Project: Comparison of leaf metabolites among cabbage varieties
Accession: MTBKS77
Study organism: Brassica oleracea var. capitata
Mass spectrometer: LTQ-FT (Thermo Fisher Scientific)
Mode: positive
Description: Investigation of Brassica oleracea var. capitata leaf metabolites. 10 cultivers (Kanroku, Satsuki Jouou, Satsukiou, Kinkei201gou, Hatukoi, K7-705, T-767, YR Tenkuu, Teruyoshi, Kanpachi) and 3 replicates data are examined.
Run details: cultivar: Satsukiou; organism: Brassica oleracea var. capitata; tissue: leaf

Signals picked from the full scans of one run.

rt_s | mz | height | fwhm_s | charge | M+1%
2143 | 609.233 | 8.4e3 | 17 | - | -
2143 | 1139.576 | 8.0e3 | 34 | - | -
2143 | 710.472 | 7.2e3 | 19 | - | -
2146 | 726.325 | 1.9e4 | 115 | - | -
2146 | 843.454 | 1.7e4 | 58 | - | -
2146 | 703.509 | 1.6e4 | 13 | - | -
2146 | 379.045 | 8.7e3 | 46 | - | -
2146 | 235.165 | 6.8e3 | 23 | - | -
2146 | 376.000 | 5.1e3 | 13 | - | -
2148 | 726.507 | 4.5e4 | 102 | - | -
2148 | 725.494 | 1.3e4 | 30 | - | -
2148 | 611.214 | 6.3e3 | 15 | - | -
2152 | 223.457 | 1.3e4 | 40 | - | -
2152 | 726.345 | 1.2e4 | 21 | - | -
2154 | 694.369 | 1.5e4 | 10 | - | -
2154 | 726.390 | 8.5e3 | 38 | - | -
2156 | 659.363 | 3.7e4 | 10 | - | -
2156 | 541.281 | 3.2e4 | 23 | - | -
2156 | 677.345 | 2.3e4 | 10 | - | -
2156 | 515.321 | 2.2e4 | 10 | - | -
2156 | 810.956 | 8.9e3 | 69 | - | -
2156 | 463.131 | 7.8e3 | 17 | - | -
2156 | 235.186 | 7.5e3 | 25 | - | -
2158 | 377.038 | 2.5e4 | 51 | - | -
2158 | 1133.741 | 1.7e4 | 63 | - | -
2158 | 546.277 | 7.0e3 | 10 | - | -
2160 | 249.206 | 2.5e4 | 34 | - | -
2160 | 1101.764 | 1.0e4 | 21 | - | -
2160 | 469.339 | 9.4e3 | 40 | - | -
2160 | 378.018 | 7.5e3 | 15 | - | -
2162 | 671.463 | 1.0e4 | 17 | - | -
2162 | 376.021 | 1.0e4 | 59 | - | -
2164 | 309.997 | 1.8e4 | 31 | - | -
2164 | 1146.752 | 1.3e4 | 21 | - | -
2166 | 551.351 | 3.2e4 | 25 | - | -
2166 | 710.471 | 9.1e3 | 17 | - | -
2169 | 811.401 | 2.0e4 | 28 | - | -
2171 | 380.037 | 1.9e4 | 36 | - | -
2171 | 851.546 | 1.5e4 | 28 | - | -
2171 | 495.114 | 1.4e4 | 15 | - | -
2171 | 224.185 | 1.3e4 | 19 | - | -
2173 | 541.281 | 3.3e4 | 31 | - | -
2173 | 382.029 | 2.8e4 | 68 | - | -
2173 | 1118.646 | 2.2e4 | 243 | - | -
2173 | 309.997 | 1.8e4 | 17 | - | -
2173 | 540.622 | 7.8e3 | 38 | - | -
2173 | 1118.797 | 5.6e3 | 17 | - | -
2173 | 470.365 | 4.9e3 | 21 | - | -
2175 | 724.491 | 2.2e4 | 108 | - | -
2177 | 378.040 | 4.7e4 | 13 | - | -
2177 | 381.035 | 3.8e4 | 21 | - | -
2177 | 315.093 | 2.0e4 | 8 | - | -
2179 | 610.273 | 1.7e4 | 28 | - | -
2179 | 727.328 | 7.5e3 | 25 | - | -
2179 | 726.472 | 6.7e3 | 24 | - | -
2181 | 1123.600 | 2.1e4 | 45 | - | -
2181 | 267.235 | 1.7e4 | 19 | - | -
2181 | 657.264 | 9.3e3 | 23 | - | -
2183 | 470.357 | 3.9e4 | 183 | - | -
2183 | 833.472 | 1.2e4 | 20 | - | -
2183 | 1123.750 | 1.2e4 | 30 | - | -
2183 | 685.449 | 1.0e4 | 42 | - | -
2183 | 597.488 | 9.9e3 | 8 | - | -
2183 | 545.943 | 8.9e3 | 21 | - | -
2185 | 271.188 | 1.4e4 | 15 | - | -
2185 | 811.902 | 9.9e3 | 13 | - | -
2185 | 280.248 | 9.6e3 | 11 | - | -
2187 | 995.453 | 4.5e4 | 11 | 1 | 66
2187 | 764.208 | 4.4e4 | 11 | 1 | 46
2187 | 790.379 | 4.3e4 | 11 | - | -
2187 | 418.222 | 3.2e4 | 11 | - | -
2187 | 308.000 | 2.1e4 | 25 | - | -
2187 | 380.041 | 1.2e4 | 32 | - | -
2187 | 833.501 | 1.1e4 | 61 | - | -
2187 | 609.236 | 6.8e3 | 29 | - | -
2189 | 621.353 | 3.1e4 | 9 | - | -
2189 | 850.544 | 2.8e4 | 15 | - | -
2189 | 812.420 | 2.2e4 | 13 | - | -
2189 | 249.204 | 1.8e4 | 13 | - | -
2189 | 387.170 | 1.6e4 | 11 | - | -
2189 | 404.211 | 1.4e4 | 14 | - | -
2189 | 198.185 | 1.3e4 | 51 | - | -
2189 | 249.202 | 8.7e3 | 13 | - | -
2191 | 266.228 | 2.2e4 | 28 | - | -
2191 | 836.536 | 1.3e4 | 21 | - | -
2191 | 224.185 | 1.2e4 | 14 | - | -
2192 | 639.258 | 4.7e4 | 11 | - | -
2194 | 487.290 | 3.8e4 | 9 | - | -
2194 | 266.230 | 3.8e4 | 20 | - | -
2196 | 476.277 | 2.4e4 | 9 | - | -
2196 | 1123.718 | 1.8e4 | 48 | - | -
2198 | 253.093 | 2.8e4 | 9 | - | -
2198 | 223.463 | 2.2e4 | 16 | - | -
2198 | 253.074 | 1.3e4 | 18 | - | -
2198 | 253.096 | 1.2e4 | 10 | - | -
2198 | 709.496 | 1.0e4 | 18 | - | -
2199 | 937.559 | 4.1e4 | 7 | - | -
2199 | 1495.827 | 3.9e4 | 18 | - | -
2199 | 505.179 | 3.5e4 | 9 | - | -
2199 | 726.325 | 2.3e4 | 21 | - | -
